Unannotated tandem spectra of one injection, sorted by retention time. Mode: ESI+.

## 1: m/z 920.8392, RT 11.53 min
920.8410 (100)
647.5737 (20)
623.5759 (83)
369.3550 (8)
367.3369 (4)

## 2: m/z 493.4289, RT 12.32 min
103.1319 (28)
102.1287 (100)

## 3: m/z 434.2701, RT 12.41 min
434.2658 (100)
417.3384 (7)
417.2654 (5)
399.3207 (9)
399.2957 (4)
399.2747 (4)
374.0038 (3)
373.9891 (4)
373.9661 (7)
356.9340 (19)
351.1983 (15)
351.1674 (7)
347.2047 (5)
346.0515 (3)
296.9217 (5)
102.1288 (9)
88.1135 (45)
84.0821 (3)

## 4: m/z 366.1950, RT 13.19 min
366.2002 (35)
331.2471 (4)
279.0928 (100)
223.1070 (5)
201.0453 (10)
88.1131 (55)

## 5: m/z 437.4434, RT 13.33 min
437.4472 (72)
420.3182 (3)
392.2872 (41)
391.2826 (5)
377.2460 (13)
377.1974 (7)
350.3422 (15)
350.2357 (4)
350.2126 (9)
280.1637 (4)
256.9639 (3)
167.0339 (4)
150.0265 (11)
149.0230 (27)
102.1298 (5)
88.1130 (100)

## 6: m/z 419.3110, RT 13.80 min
419.3146 (100)
384.3243 (5)
358.9552 (11)
358.8912 (3)
340.9414 (7)
314.9681 (5)
293.1738 (9)
275.1645 (11)
268.9987 (4)
257.0026 (3)
167.0323 (7)
149.0229 (77)
127.1483 (11)
89.1164 (5)
88.1134 (11)
85.1025 (6)
71.0873 (10)
57.0726 (5)

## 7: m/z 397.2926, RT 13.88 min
397.2936 (100)
379.3009 (2)
337.1871 (2)
337.0992 (3)
337.0220 (2)
336.9716 (5)
310.2158 (2)
310.1771 (3)
296.1988 (3)
292.9948 (3)
285.1661 (7)
276.9470 (4)
209.0886 (1)
173.0419 (7)
155.0306 (5)
128.9526 (2)
102.1289 (6)
88.1133 (13)

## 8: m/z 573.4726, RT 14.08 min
573.4648 (100)
556.4300 (1)
522.2898 (1)
513.2440 (2)
513.1736 (2)
413.2688 (1)
412.3575 (2)
356.2875 (1)
253.9946 (1)
59.0632 (18)

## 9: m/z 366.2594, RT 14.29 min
366.2649 (24)
331.2529 (4)
279.0937 (100)
223.1083 (4)
201.0463 (10)
88.1128 (71)

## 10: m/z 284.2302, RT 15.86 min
284.2324 (57)
267.1454 (8)
266.1847 (3)
249.1860 (3)
242.1495 (6)
239.1481 (5)
225.1212 (5)
201.1583 (4)
199.1811 (9)
197.1314 (8)
183.1142 (4)
183.0734 (4)
179.9918 (4)
155.0819 (3)
127.0862 (4)
114.9609 (4)
102.1290 (4)
88.1132 (100)

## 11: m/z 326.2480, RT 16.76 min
326.2464 (75)
309.2269 (16)
265.9890 (3)
265.9543 (5)
239.1485 (9)
183.1079 (3)
107.9675 (3)
102.1296 (4)
89.1170 (6)
88.1136 (100)

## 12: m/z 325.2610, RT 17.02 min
325.2610 (65)
283.1764 (5)
264.9921 (6)
242.1866 (12)
238.1562 (15)
223.1073 (11)
208.1682 (3)
196.1442 (5)
127.0876 (4)
88.1133 (100)
84.0822 (5)

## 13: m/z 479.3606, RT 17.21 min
89.1163 (23)
88.1132 (100)

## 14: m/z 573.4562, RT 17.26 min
556.4272 (9)
538.3290 (4)
522.2922 (5)
513.2891 (5)
513.1777 (11)
453.1718 (8)
384.3215 (11)
253.9797 (8)
102.1282 (3)
88.1137 (5)
59.0631 (100)

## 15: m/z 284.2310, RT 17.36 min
284.2339 (59)
267.1481 (7)
266.1882 (4)
242.1485 (6)
239.1494 (6)
225.1205 (3)
224.0303 (3)
199.1788 (9)
197.1315 (9)
179.9946 (5)
127.0867 (3)
114.9613 (3)
102.1283 (4)
88.1133 (100)
84.0820 (3)

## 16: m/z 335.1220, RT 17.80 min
335.1248 (100)
293.1956 (1)
293.1235 (1)
274.9404 (1)
256.9613 (1)
252.1667 (1)
252.1323 (1)
205.0836 (1)
164.9203 (1)
149.0235 (5)
128.9522 (1)
88.1137 (11)
84.0830 (1)

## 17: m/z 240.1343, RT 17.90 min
240.1348 (100)
223.1160 (2)
198.1622 (3)
198.1246 (5)
198.0893 (7)
195.1213 (4)
181.0997 (2)
156.0763 (2)
155.1175 (2)
153.1030 (5)
149.0253 (3)
139.0879 (2)
127.0868 (49)
114.0331 (2)
88.1119 (2)
85.0408 (25)
84.0840 (3)

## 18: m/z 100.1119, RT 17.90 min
100.1139 (76)
83.0877 (83)
55.0576 (100)
53.0410 (4)

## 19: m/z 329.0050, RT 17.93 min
329.0034 (100)
312.2130 (8)
312.1417 (6)
287.1573 (5)
270.1431 (5)
269.1168 (4)
255.1204 (7)
252.9981 (33)
251.0001 (22)
246.0786 (4)
242.1515 (8)
176.9882 (17)
174.9906 (27)
162.9332 (13)
128.9557 (5)
102.1303 (7)
98.9855 (85)
88.1150 (9)

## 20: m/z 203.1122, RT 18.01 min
203.1137 (36)
186.1093 (5)
185.0658 (6)
173.1075 (7)
161.1011 (9)
161.0829 (3)
143.0555 (100)
143.0190 (22)
125.0267 (4)
123.0840 (3)
111.0053 (5)
102.1298 (4)
102.0906 (3)
101.0092 (81)
82.9992 (99)

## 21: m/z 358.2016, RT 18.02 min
358.2011 (14)
341.0945 (100)
313.1459 (4)
256.9651 (31)
229.0432 (4)
152.0607 (3)

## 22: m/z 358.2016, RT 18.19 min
358.2016 (14)
341.0940 (100)
313.1480 (3)
256.9644 (60)
229.0397 (4)

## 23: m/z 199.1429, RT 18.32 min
199.1443 (100)
181.0318 (5)
180.9779 (9)
158.0125 (42)
157.9741 (45)
157.0967 (27)
140.0023 (14)
138.9675 (9)
129.1020 (7)
116.9479 (9)
115.0507 (5)
114.0306 (5)
99.0124 (5)
98.9760 (75)
97.9916 (7)
74.0978 (6)
57.9374 (5)
54.9892 (5)

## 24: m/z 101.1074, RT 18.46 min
84.0898 (25)
82.9978 (6)
60.0496 (14)
59.0630 (100)
56.0602 (39)
55.0579 (34)

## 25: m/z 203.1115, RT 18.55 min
203.1114 (43)
186.1159 (4)
173.1081 (6)
162.0053 (3)
161.0957 (5)
161.0643 (3)
143.0551 (100)
143.0187 (28)
128.9509 (4)
125.0264 (5)
102.0933 (6)
101.9737 (3)
101.9498 (5)
101.0086 (77)
82.9988 (100)

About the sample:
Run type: pooled QC
Method: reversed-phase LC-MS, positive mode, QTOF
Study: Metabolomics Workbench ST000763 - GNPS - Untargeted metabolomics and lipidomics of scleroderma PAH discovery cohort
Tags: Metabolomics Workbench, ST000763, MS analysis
